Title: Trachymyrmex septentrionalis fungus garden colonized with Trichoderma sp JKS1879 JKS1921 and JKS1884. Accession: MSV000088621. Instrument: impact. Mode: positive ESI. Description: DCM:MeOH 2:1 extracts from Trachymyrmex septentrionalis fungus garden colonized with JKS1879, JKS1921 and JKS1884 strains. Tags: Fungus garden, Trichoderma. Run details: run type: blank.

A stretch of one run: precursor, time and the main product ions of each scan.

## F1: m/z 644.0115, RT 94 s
204.970 8
209.967 7
212.930 5
287.947 5
309.958 8
311.002 5
321.191 5
331.209 5
336.928 5
346.992 6
373.967 8
393.971 5
412.823 5
433.987 5
453.022 5
454.032 5
461.003 7
479.961 5
502.001 5
517.959 5
517.997 7
522.003 5
525.298 7
562.017 8
582.007 10
583.014 7
591.957 6
601.940 5
602.021 92
603.026 18
637.966 8
639.973 7
644.010 100

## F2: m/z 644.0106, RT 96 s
95.086 6
185.034 7
208.016 4
212.914 4
231.987 5
252.931 4
311.002 5
311.913 5
331.211 6
348.891 4
352.004 4
372.955 5
374.022 5
393.983 8
395.963 7
445.156 4
455.976 5
472.802 4
518.011 8
519.999 6
548.013 5
562.001 8
582.015 9
587.022 5
602.028 53
603.012 13
623.076 4
639.955 5
644.012 100

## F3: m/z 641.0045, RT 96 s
387.190 5
390.011 5
437.976 4
538.016 6
539.996 5
602.022 100
603.031 8
635.959 4
641.008 25

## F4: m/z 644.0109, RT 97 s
165.011 5
175.042 5
191.189 5
239.048 5
289.908 7
319.168 7
336.939 5
371.982 8
381.221 5
393.960 5
452.839 6
477.978 7
517.999 11
522.024 6
522.863 6
539.998 6
560.182 5
583.021 6
602.028 67
603.037 9
619.964 6
622.016 6
622.068 5
640.624 5
644.015 100

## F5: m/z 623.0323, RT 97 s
289.943 6
291.939 4
331.952 10
351.959 9
393.970 18
413.975 15
415.971 13
455.986 20
457.986 6
475.993 21
477.988 40
478.985 4
540.005 95
541.008 11
558.015 33
623.032 100

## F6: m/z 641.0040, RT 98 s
223.081 4
371.913 5
515.755 4
517.975 4
539.998 10
561.678 4
562.020 9
582.010 6
583.038 6
601.959 9
602.026 100
602.254 4
603.029 9
603.074 7
622.019 5
637.983 6
641.011 8

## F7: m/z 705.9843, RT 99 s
322.932 8
341.239 5
359.132 7
366.903 5
455.978 8
464.994 7
540.019 5
582.033 8
602.017 34
622.013 5
623.034 9
644.014 100
644.998 14
666.748 5
677.997 7
685.973 8
690.993 5
705.983 31

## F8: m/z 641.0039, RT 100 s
296.799 6
318.994 7
477.984 8
509.117 6
524.106 6
538.081 7
540.015 6
583.013 7
602.023 100
603.019 6
603.697 8
637.961 9
641.013 9

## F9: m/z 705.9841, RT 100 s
179.028 5
248.758 6
293.113 6
351.758 5
373.983 5
460.098 5
471.941 6
498.092 5
549.794 6
581.925 6
602.021 39
603.031 9
622.023 8
644.012 100
645.013 20
646.036 6
665.973 5
685.969 14
705.981 55

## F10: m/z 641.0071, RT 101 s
250.970 3
251.851 4
373.957 5
403.217 4
412.947 4
517.994 4
540.005 4
542.000 4
560.187 4
563.827 5
575.191 4
581.991 4
601.947 4
602.022 100
603.026 25
620.949 4
637.958 6
641.006 21

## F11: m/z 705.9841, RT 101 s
120.010 7
393.297 5
397.036 6
519.998 10
540.014 7
560.162 5
569.214 6
583.023 5
602.035 26
603.007 9
622.029 12
643.944 9
644.008 100
645.014 24
646.022 9
705.979 75

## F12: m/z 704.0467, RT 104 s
120.985 6
222.025 5
351.955 5
393.043 5
477.929 4
502.173 5
540.011 6
541.997 5
553.987 5
602.015 45
622.009 5
624.032 6
644.014 100
645.025 8
646.012 8
657.966 11
677.992 7
685.966 12

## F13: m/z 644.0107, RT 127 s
164.959 6
168.000 8
209.950 8
228.970 6
247.935 6
249.976 6
274.944 6
324.926 6
355.202 6
355.881 8
393.971 10
452.008 7
453.997 7
539.996 6
582.023 14
582.123 5
602.026 59
603.021 7
623.054 6
637.962 7
639.973 9
640.995 6
644.015 100

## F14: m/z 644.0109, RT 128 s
124.005 7
142.971 5
145.054 5
173.965 5
269.060 5
274.933 5
369.135 5
371.966 7
391.962 4
393.955 4
412.839 5
418.836 6
438.969 5
452.036 5
455.978 14
466.098 5
481.863 5
518.009 11
519.009 6
521.995 5
537.990 5
540.007 6
541.993 6
573.386 5
582.024 11
597.958 6
600.875 6
601.922 6
602.026 40
603.023 6
618.981 5
644.012 100

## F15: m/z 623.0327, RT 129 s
269.937 3
287.947 4
289.944 5
291.939 3
331.952 9
333.947 4
351.959 8
373.965 3
393.970 20
395.966 6
413.976 11
415.972 13
416.957 3
455.987 16
457.981 6
475.993 21
477.989 34
478.990 4
540.006 93
541.010 11
558.018 32
623.032 100

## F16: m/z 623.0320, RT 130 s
287.946 4
289.944 6
290.928 4
329.958 4
331.954 11
333.947 5
349.961 4
351.959 8
353.955 5
373.964 4
393.970 21
395.965 5
413.976 14
415.971 15
455.986 19
457.981 6
475.992 22
477.988 41
478.986 5
540.005 98
541.009 10
558.017 34
623.031 100

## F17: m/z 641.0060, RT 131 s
146.973 5
259.971 5
289.045 4
324.887 4
351.983 4
478.965 4
518.003 8
540.012 10
558.016 5
581.295 4
582.023 12
602.023 100
603.025 15
604.032 4
622.054 4
623.038 4
631.008 4
641.000 10

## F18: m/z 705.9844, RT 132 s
209.069 5
214.951 5
345.853 5
450.029 6
581.969 5
582.018 10
602.029 52
622.032 6
644.014 100
645.011 16
664.711 7
669.022 7
685.968 13
705.982 34

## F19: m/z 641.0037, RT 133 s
313.078 3
455.985 4
519.988 4
538.017 4
562.023 4
582.010 5
602.022 100
603.021 15
622.019 6
641.001 9

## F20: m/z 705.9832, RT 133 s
332.988 5
355.004 6
582.012 14
601.864 6
601.925 6
602.025 20
618.871 5
622.040 13
644.011 100
645.019 17
679.228 7
685.955 9
705.984 33

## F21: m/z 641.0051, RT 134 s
120.974 5
165.002 8
184.968 4
186.964 4
238.150 4
241.037 4
268.973 4
289.969 4
291.088 4
393.961 4
394.969 3
416.252 4
461.151 4
520.011 4
537.895 4
540.005 9
562.001 7
582.014 7
602.026 100
603.022 16
604.019 9
622.033 8
623.999 4
631.501 5
637.977 4

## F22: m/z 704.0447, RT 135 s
200.949 5
260.846 4
425.830 5
440.193 5
521.805 5
582.026 6
590.942 5
602.021 42
603.033 10
644.011 100
645.002 15
646.047 7
660.007 5
685.986 7

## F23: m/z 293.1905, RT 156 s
102.096 23
123.122 20
145.053 17
145.089 3
202.109 100
203.116 8
228.119 4

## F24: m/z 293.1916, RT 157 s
101.029 5
101.990 3
102.097 27
103.103 12
123.121 22
124.125 10
128.111 7
131.981 3
137.005 3
145.051 20
146.054 5
170.079 3
175.080 3
193.138 8
196.864 3
202.109 100
203.112 11
228.128 9
238.110 3

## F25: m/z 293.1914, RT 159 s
95.091 3
98.981 6
102.097 43
107.091 4
123.096 3
123.121 25
124.126 5
145.053 22
150.067 4
162.080 9
172.079 3
174.996 3
184.092 3
193.150 3
202.110 100
203.115 9
228.126 5
235.146 4
284.186 4

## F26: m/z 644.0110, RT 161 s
125.023 6
185.008 6
198.890 5
215.026 8
242.945 8
248.982 6
267.940 5
313.153 6
329.932 5
331.943 9
352.945 6
374.958 5
378.840 6
380.032 6
393.965 7
429.135 5
455.979 14
456.968 5
476.982 8
517.998 8
522.003 5
529.735 6
542.012 6
545.154 5
579.968 5
582.005 11
583.004 6
602.024 100
603.021 15
619.974 7
635.984 6
637.982 5
639.969 10
644.015 61

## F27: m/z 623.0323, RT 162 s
269.938 4
289.943 6
290.927 4
331.953 12
351.959 8
353.953 4
373.965 4
393.970 19
395.965 4
413.977 12
415.972 14
455.986 18
457.983 7
475.992 22
477.990 37
478.991 5
540.006 94
541.010 10
558.017 33
559.018 4
623.032 100

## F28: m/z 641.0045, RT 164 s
168.002 6
276.990 4
291.980 4
300.977 5
358.963 6
465.279 4
509.198 4
518.011 5
540.008 18
562.016 5
582.017 12
586.942 6
602.023 100
602.886 4
603.025 12
622.035 4
631.036 5
641.001 19

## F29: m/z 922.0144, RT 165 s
226.953 4
238.116 4
338.863 3
561.418 3
572.847 3
574.013 3
589.343 3
621.599 3
622.031 6
644.010 3
677.976 3
729.032 3
843.540 3
922.012 100

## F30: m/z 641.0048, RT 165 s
151.042 4
167.015 5
177.055 4
260.028 5
284.202 5
285.062 5
295.194 5
331.948 5
338.107 4
395.974 4
436.129 4
479.973 4
493.915 4
518.014 8
538.009 8
540.007 6
582.023 11
583.024 4
602.023 100
602.150 5
603.032 12
604.033 5
610.429 4
621.970 4
622.025 5
637.982 7
641.005 16

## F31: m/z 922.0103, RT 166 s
136.065 3
193.040 3
201.135 4
267.052 4
297.167 3
297.204 11
298.200 4
302.148 4
337.218 3
391.014 3
432.050 3
575.188 3
659.979 4
677.977 3
789.995 8
850.742 4
922.013 100

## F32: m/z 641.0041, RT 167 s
151.037 5
158.965 3
339.065 4
373.944 3
375.133 5
393.976 4
455.990 5
522.013 3
582.006 7
602.024 100
603.017 14
604.036 4
622.027 5
637.973 6
641.002 6

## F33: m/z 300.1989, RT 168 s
99.051 6
100.055 7
109.104 6
116.111 13
117.090 5
117.117 5
123.121 19
127.014 6
135.130 6
139.114 5
140.150 6
143.097 10
143.941 5
144.108 7
145.054 11
159.069 17
162.079 7
163.080 5
167.064 5
176.093 7
184.126 5
189.092 5
202.109 100
203.112 18
212.089 6
216.123 90
217.126 14
227.138 26
239.091 8
245.152 38
245.217 5
246.154 13
250.157 8
263.906 5
284.183 11
300.203 10

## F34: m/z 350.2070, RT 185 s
99.050 7
102.096 14
105.081 7
115.045 7
123.120 19
124.122 6
145.051 30
146.052 12
159.067 28
160.062 6
162.073 6
167.112 5
169.048 6
184.095 5
185.948 6
195.066 5
202.110 100
203.114 19
216.122 76
219.174 5
228.129 10
232.093 5
241.026 6
245.146 14
256.128 6
284.193 9
290.979 5
309.029 6
324.218 11

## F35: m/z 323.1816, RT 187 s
102.096 4
119.091 4
145.056 3
147.116 4
159.068 7
162.098 5
168.987 4
172.991 4
202.113 4
211.065 4
216.008 4
220.057 5
263.102 3
276.171 4
293.072 5
294.296 4
296.876 3
320.328 5
321.128 6
321.168 13
321.230 3
323.180 100

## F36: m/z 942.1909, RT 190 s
319.147 3
321.168 100
322.169 21
323.175 8
343.112 12

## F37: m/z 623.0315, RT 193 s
125.995 4
269.938 4
287.950 4
289.942 6
290.926 4
291.940 4
329.958 6
331.953 13
333.949 4
349.965 4
351.959 10
352.943 4
353.954 5
373.963 4
393.969 23
395.965 4
413.976 15
415.972 16
455.987 20
457.981 7
475.993 24
477.988 39
478.988 4
540.006 100
541.008 13
558.016 34
559.019 4
623.032 91

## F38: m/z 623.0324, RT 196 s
269.936 3
287.946 5
289.945 6
290.927 4
291.939 5
331.954 11
333.950 3
351.960 7
353.955 6
373.962 4
393.971 19
413.978 13
415.974 15
455.987 18
457.983 6
475.994 21
477.989 40
478.983 4
540.006 100
541.008 12
558.018 32
559.021 4
623.033 90

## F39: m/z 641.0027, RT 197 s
134.069 5
181.096 6
197.098 6
231.087 7
239.095 6
261.119 5
291.934 6
305.051 7
332.220 5
389.041 6
396.968 5
403.274 5
456.996 6
459.100 5
496.742 6
537.973 6
540.015 7
543.778 5
562.016 6
582.008 11
602.027 100
603.021 20
603.505 5
622.047 6
637.993 5
641.001 14

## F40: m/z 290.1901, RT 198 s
102.097 20
123.120 27
139.003 11
145.053 43
162.074 7
166.106 8
170.087 6
175.031 6
175.153 8
177.000 8
177.164 8
178.087 6
188.041 7
191.004 9
201.098 6
201.127 6
202.107 100
203.113 13
215.022 6
220.168 9
228.121 20
239.109 7
248.088 6
284.192 6
